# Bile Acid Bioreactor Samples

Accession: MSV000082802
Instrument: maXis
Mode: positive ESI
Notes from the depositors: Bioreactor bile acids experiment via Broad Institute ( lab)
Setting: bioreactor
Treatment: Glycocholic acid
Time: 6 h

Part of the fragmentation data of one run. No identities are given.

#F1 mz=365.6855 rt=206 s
84.046 / 5
120.080 / 9
122.061 / 5
129.102 / 19
130.085 / 13
147.113 / 39
167.082 / 100
168.085 / 8
195.078 / 5
209.128 / 5
215.087 / 6
217.133 / 49
218.134 / 4
226.155 / 17
227.141 / 6
244.165 / 99
245.127 / 12
245.169 / 9

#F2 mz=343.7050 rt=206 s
112.087 / 14
127.086 / 12
139.097 / 6
154.097 / 10
155.083 / 19
156.078 / 6
157.109 / 14
169.107 / 28
183.151 / 6
186.137 / 18
197.104 / 40
214.130 / 100
215.132 / 14
217.133 / 14
229.154 / 42
230.156 / 9
311.182 / 19
312.188 / 6

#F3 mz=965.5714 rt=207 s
229.153 / 6
230.117 / 4
244.132 / 10
428.213 / 9
505.294 / 4
522.332 / 4
643.321 / 6
730.365 / 11
731.369 / 4
733.429 / 6
751.426 / 22
752.424 / 5
838.432 / 4
852.495 / 6
948.571 / 4
962.367 / 5
963.422 / 4
965.567 / 100

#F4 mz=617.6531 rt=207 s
155.086 / 10
183.149 / 10
211.143 / 29
229.155 / 11
230.113 / 9
244.128 / 16
245.128 / 10
302.148 / 9
316.187 / 100
317.194 / 16
331.161 / 11
332.145 / 7
341.181 / 32
342.191 / 7
399.206 / 10
463.257 / 8
484.298 / 7
512.282 / 7

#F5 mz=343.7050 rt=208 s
112.087 / 42
120.082 / 7
127.088 / 11
140.083 / 16
154.095 / 12
155.082 / 25
157.110 / 25
169.108 / 48
170.111 / 10
179.092 / 10
183.150 / 7
186.134 / 31
197.104 / 44
214.130 / 100
217.133 / 12
229.154 / 43
274.154 / 10
311.182 / 20

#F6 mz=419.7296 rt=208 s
133.060 / 15
155.082 / 33
183.150 / 29
184.154 / 7
213.087 / 22
217.133 / 31
230.113 / 100
231.118 / 15
240.172 / 6
245.127 / 20
252.134 / 29
285.193 / 7
302.153 / 6
337.224 / 38
338.227 / 15
365.219 / 18
399.203 / 7
400.206 / 7

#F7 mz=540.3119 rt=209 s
155.118 / 7
183.112 / 5
200.139 / 73
201.142 / 9
215.139 / 100
216.141 / 10
228.135 / 14
308.197 / 10
316.187 / 9
391.236 / 4
409.246 / 5
537.303 / 10

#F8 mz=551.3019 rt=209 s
155.116 / 4
183.113 / 4
195.112 / 4
200.139 / 72
201.137 / 5
213.123 / 5
215.138 / 34
228.134 / 21
229.155 / 20
230.153 / 5
308.202 / 5
326.207 / 100
327.212 / 7
437.741 / 8
438.236 / 5

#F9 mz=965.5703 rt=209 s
183.150 / 7
230.116 / 13
308.190 / 4
328.122 / 5
428.214 / 10
522.337 / 6
632.373 / 6
650.371 / 5
650.406 / 4
733.424 / 8
751.434 / 18
752.425 / 16
755.416 / 4
806.792 / 4
852.446 / 4
853.457 / 5
946.811 / 4
965.568 / 100

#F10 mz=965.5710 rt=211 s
211.150 / 6
212.103 / 8
230.113 / 22
314.171 / 11
323.178 / 10
341.191 / 6
428.212 / 24
429.224 / 6
461.257 / 6
627.383 / 6
639.347 / 6
650.398 / 8
651.374 / 5
751.440 / 14
752.433 / 14
952.405 / 8
962.459 / 8
965.565 / 100

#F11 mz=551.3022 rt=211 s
155.118 / 8
183.115 / 8
186.127 / 7
200.140 / 37
201.123 / 7
201.140 / 6
215.138 / 23
216.140 / 4
217.125 / 5
228.132 / 19
229.154 / 15
245.128 / 6
247.112 / 15
250.114 / 5
325.193 / 5
326.207 / 100
327.209 / 8
437.737 / 8

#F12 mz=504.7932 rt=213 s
101.071 / 4
213.087 / 14
215.140 / 5
226.118 / 17
230.113 / 100
231.115 / 10
325.186 / 7
339.203 / 11
438.274 / 6
468.245 / 12

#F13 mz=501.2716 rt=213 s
127.086 / 21
136.075 / 31
155.082 / 39
169.132 / 28
181.097 / 20
197.128 / 31
213.086 / 19
215.139 / 100
216.144 / 11
226.119 / 12
230.115 / 87
272.161 / 31
292.129 / 31
311.215 / 11
325.186 / 9
326.171 / 11
421.170 / 17
468.246 / 15

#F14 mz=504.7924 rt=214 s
133.060 / 7
197.128 / 5
213.088 / 12
215.141 / 7
226.119 / 15
230.114 / 100
231.116 / 7
325.183 / 11
339.203 / 7
438.272 / 6
468.247 / 13

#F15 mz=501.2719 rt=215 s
136.074 / 31
155.082 / 32
169.133 / 14
173.128 / 12
181.097 / 18
197.128 / 34
213.090 / 19
215.140 / 78
216.143 / 10
229.150 / 10
230.114 / 100
258.108 / 15
272.159 / 43
275.103 / 12
292.131 / 25
339.206 / 14
421.183 / 16
468.248 / 14

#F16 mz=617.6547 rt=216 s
211.146 / 12
217.136 / 39
218.135 / 11
229.155 / 30
230.113 / 18
233.099 / 12
235.146 / 10
244.130 / 27
245.129 / 100
246.131 / 19
261.094 / 30
340.133 / 14
341.183 / 53
358.142 / 18
360.190 / 100
361.195 / 13
459.202 / 14
505.214 / 11

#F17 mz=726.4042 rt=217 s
147.077 / 24
169.138 / 18
213.172 / 13
215.140 / 19
226.120 / 12
229.155 / 22
230.112 / 70
231.116 / 15
239.173 / 16
244.130 / 100
245.133 / 13
257.151 / 17
285.144 / 42
285.173 / 12
326.215 / 14
336.178 / 11
364.224 / 30
398.224 / 20

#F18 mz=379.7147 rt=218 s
118.086 / 9
120.083 / 14
143.118 / 12
169.097 / 8
171.115 / 15
183.116 / 12
197.132 / 11
199.109 / 25
217.133 / 100
218.136 / 9
227.104 / 33
229.118 / 13
229.157 / 12
245.127 / 28
246.129 / 12
268.165 / 23
286.145 / 11
344.181 / 11

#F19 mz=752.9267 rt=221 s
215.138 / 100
216.143 / 7
226.119 / 9
230.111 / 9
316.184 / 10
340.163 / 12
453.244 / 18
489.231 / 8
522.265 / 6
545.292 / 9
588.306 / 7
635.348 / 17
636.342 / 14
638.353 / 11
653.361 / 85
654.362 / 29
689.440 / 8
751.365 / 29

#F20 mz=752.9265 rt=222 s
215.139 / 100
216.143 / 9
226.116 / 6
229.154 / 5
230.112 / 5
316.185 / 11
340.161 / 6
453.244 / 16
454.248 / 8
540.279 / 6
635.352 / 17
636.342 / 15
637.345 / 6
638.349 / 13
653.361 / 80
654.360 / 27
655.369 / 7
751.361 / 16

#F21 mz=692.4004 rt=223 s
155.082 / 17
169.132 / 14
209.094 / 16
215.141 / 100
223.156 / 12
227.173 / 10
229.155 / 56
244.129 / 52
245.128 / 10
251.152 / 31
272.162 / 54
280.166 / 39
308.161 / 12
385.243 / 17
393.254 / 20
421.246 / 21
439.292 / 10
478.269 / 18

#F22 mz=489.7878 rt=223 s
116.072 / 10
170.057 / 10
173.128 / 48
201.122 / 14
211.149 / 9
215.140 / 9
226.121 / 19
229.155 / 100
230.155 / 8
326.207 / 98
327.209 / 9
340.162 / 48
341.162 / 15
425.254 / 18
437.204 / 8
453.247 / 28
454.248 / 10
488.259 / 7

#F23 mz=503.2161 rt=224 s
130.067 / 11
136.075 / 8
173.125 / 8
183.091 / 33
183.150 / 8
184.076 / 74
185.083 / 5
188.072 / 9
199.108 / 6
215.140 / 9
217.135 / 8
226.121 / 6
229.098 / 100
229.156 / 4
230.109 / 10
245.132 / 5
257.091 / 10
265.130 / 6

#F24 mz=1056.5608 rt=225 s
186.128 / 4
229.154 / 7
284.127 / 13
397.209 / 14
497.243 / 7
530.291 / 14
610.312 / 21
625.315 / 12
626.326 / 8
709.399 / 13
710.379 / 6
710.417 / 8
838.437 / 18
843.447 / 39
844.454 / 21
845.460 / 5
926.469 / 5
1056.556 / 100

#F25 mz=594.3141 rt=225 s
101.069 / 6
182.119 / 5
215.142 / 15
217.115 / 5
227.101 / 6
229.153 / 9
230.111 / 5
244.130 / 8
245.113 / 100
246.122 / 6
280.202 / 5
311.169 / 5
317.136 / 5
342.179 / 7
365.220 / 6
455.265 / 8
583.325 / 17
584.322 / 8

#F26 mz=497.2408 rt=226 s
116.071 / 100
119.049 / 5
120.079 / 7
136.076 / 40
185.058 / 8
229.154 / 14
230.076 / 5
233.125 / 27
234.129 / 10
244.095 / 8
244.120 / 6
248.085 / 7
261.124 / 12
279.135 / 11
313.117 / 5
359.124 / 8
443.157 / 8
488.184 / 11

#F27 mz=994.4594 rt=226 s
233.124 / 9
261.123 / 35
262.120 / 9
358.136 / 9
359.118 / 7
376.188 / 100
377.189 / 24
489.267 / 23
505.199 / 9
506.190 / 12
574.244 / 7
591.278 / 21
602.262 / 10
618.283 / 26
619.278 / 49
620.277 / 31
879.391 / 15
994.454 / 34

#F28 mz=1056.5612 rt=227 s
229.150 / 17
230.114 / 21
341.185 / 11
397.209 / 27
452.229 / 8
496.270 / 13
497.250 / 12
560.321 / 8
610.306 / 11
625.313 / 13
627.336 / 8
709.378 / 15
710.392 / 7
838.426 / 14
843.444 / 37
844.453 / 34
845.445 / 18
1056.550 / 100

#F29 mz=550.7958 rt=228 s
133.061 / 4
136.074 / 11
155.082 / 4
183.148 / 6
213.086 / 7
217.132 / 6
230.113 / 100
231.117 / 9
235.145 / 13
245.129 / 6
252.135 / 6
263.140 / 7
337.222 / 19
338.227 / 4
365.218 / 22

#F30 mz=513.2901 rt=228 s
171.150 / 22
199.145 / 11
217.135 / 4
227.101 / 5
245.114 / 100
246.117 / 11
342.180 / 10
427.268 / 6
455.264 / 16
456.266 / 5
472.291 / 7
